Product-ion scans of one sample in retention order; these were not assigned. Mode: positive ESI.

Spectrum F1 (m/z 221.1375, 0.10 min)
57.0775	22.5
59.0514	35.2
62.9821	31.5
87.0450	3.1
100.9763	10.0
137.0846	31.0
139.0732	3.9
140.0803	11.8
140.1232	100.0
158.0063	12.5
161.0943	22.4
165.0883	4.3
178.9979	35.4
179.0357	4.4
180.0125	22.2
203.1067	4.7

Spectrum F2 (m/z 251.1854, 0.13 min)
57.0383	8.3
57.0738	8.3
59.0508	89.1
59.0612	22.5
117.0912	35.7
121.0257	6.0
121.0367	28.2
149.0226	100.0
149.0654	26.8
177.0545	14.6
205.1201	21.0
233.1113	5.6
249.1870	23.1

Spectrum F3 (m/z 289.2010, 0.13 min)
59.0613	15.7
59.0691	4.5
149.0223	100.0
149.0850	14.3
173.1297	15.4
251.1050	13.9
251.1235	13.9
251.1835	79.8
251.2130	4.6

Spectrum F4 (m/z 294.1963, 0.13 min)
59.0509	24.1
87.0479	28.1
101.0564	18.9
149.0243	100.0
149.0606	29.8
161.0959	69.5
175.1188	19.9
203.1087	26.8
221.1290	25.2
238.1496	23.2
249.1660	35.6
251.1916	41.7
251.2041	17.9
277.1641	21.9
277.1754	25.0
277.1982	50.1
289.1430	25.6
294.1945	25.3

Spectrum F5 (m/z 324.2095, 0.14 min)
59.0505	3.8
87.0447	3.6
115.0748	4.6
121.0263	2.5
149.0228	100.0
161.0942	3.8
173.1161	2.6
175.1355	2.0
203.1234	2.5
205.0852	14.4
221.1253	2.2
251.1813	2.7
279.1654	18.5
289.1936	2.6
289.2063	2.2
294.1917	2.9
296.1577	2.3
296.1972	2.3

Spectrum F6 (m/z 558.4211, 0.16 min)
175.1346	19.4
203.1291	12.0
231.1582	10.0
233.1716	15.2
279.1689	7.5
291.1612	5.7
309.2291	14.0
337.2211	49.0
347.2436	11.4
352.1822	6.4
352.2416	22.2
354.2504	31.1
365.2080	7.7
365.2194	8.2
382.2589	100.0
382.3702	6.1
541.3875	14.4
558.4207	74.4

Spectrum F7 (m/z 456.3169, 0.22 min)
59.0469	17.2
59.0611	16.5
127.0685	100.0
131.0620	22.2
149.0594	7.5
167.0728	14.5
175.1240	43.2
189.0988	11.2
193.0474	7.1
233.1534	9.3
291.1924	27.8
313.1957	14.4
355.1962	15.4
379.2471	15.9
438.1877	8.5
439.2574	35.3
439.2834	26.7
439.3088	6.4

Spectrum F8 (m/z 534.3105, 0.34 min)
89.0555	6.2
103.0340	7.0
131.0644	7.5
133.0783	49.6
147.0560	9.0
163.0852	4.9
175.0858	7.9
177.1021	27.9
191.0795	10.6
235.1081	13.3
239.1309	3.8
279.1217	3.6
323.1543	7.8
367.1788	4.2
419.2043	3.3
473.2273	4.3
499.2511	3.8
517.2571	100.0

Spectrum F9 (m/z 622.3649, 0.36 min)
133.0853	3.9
177.1113	3.6
191.0891	1.5
235.1159	2.9
279.1474	1.5
283.1732	1.9
295.1069	1.6
341.1115	7.7
427.1624	5.7
517.2836	9.5
534.3116	28.9
543.1968	1.6
561.1930	1.6
561.3126	28.4
578.2206	13.1
578.3392	100.0
605.3425	16.0
622.3654	83.7

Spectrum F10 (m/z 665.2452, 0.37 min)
298.1073	3.1
315.0970	7.3
315.1329	19.4
333.1096	8.8
443.1463	13.4
461.1538	4.7
511.1944	3.4
529.2059	14.9
534.3107	2.9
578.3395	10.6
587.2126	10.7
605.3398	5.3
622.1478	14.7
622.3653	23.3
629.2268	8.0
647.2332	21.9
648.2363	6.4
665.2443	100.0

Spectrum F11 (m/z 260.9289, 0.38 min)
96.9221	13.1
120.9682	2.0
123.0444	1.6
135.0009	1.2
138.0653	28.1
149.0201	1.0
167.0834	1.2
168.0881	2.8
179.0064	1.6
195.0487	1.3
195.0872	100.0
260.9266	6.6

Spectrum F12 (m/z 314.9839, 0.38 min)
135.0021	8.7
150.9762	98.3
186.9944	4.7
195.0861	23.9
202.9690	100.0
203.0688	5.6
225.0372	11.1
227.1187	5.8
232.9804	5.5
233.0611	7.7
260.9284	5.4
261.1298	19.4
269.1285	5.2
284.9716	75.2
285.0717	11.2
285.1056	15.2
285.1276	6.6
314.9833	27.7

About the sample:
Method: QTOF positive mode
Run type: pooled QC
Dataset: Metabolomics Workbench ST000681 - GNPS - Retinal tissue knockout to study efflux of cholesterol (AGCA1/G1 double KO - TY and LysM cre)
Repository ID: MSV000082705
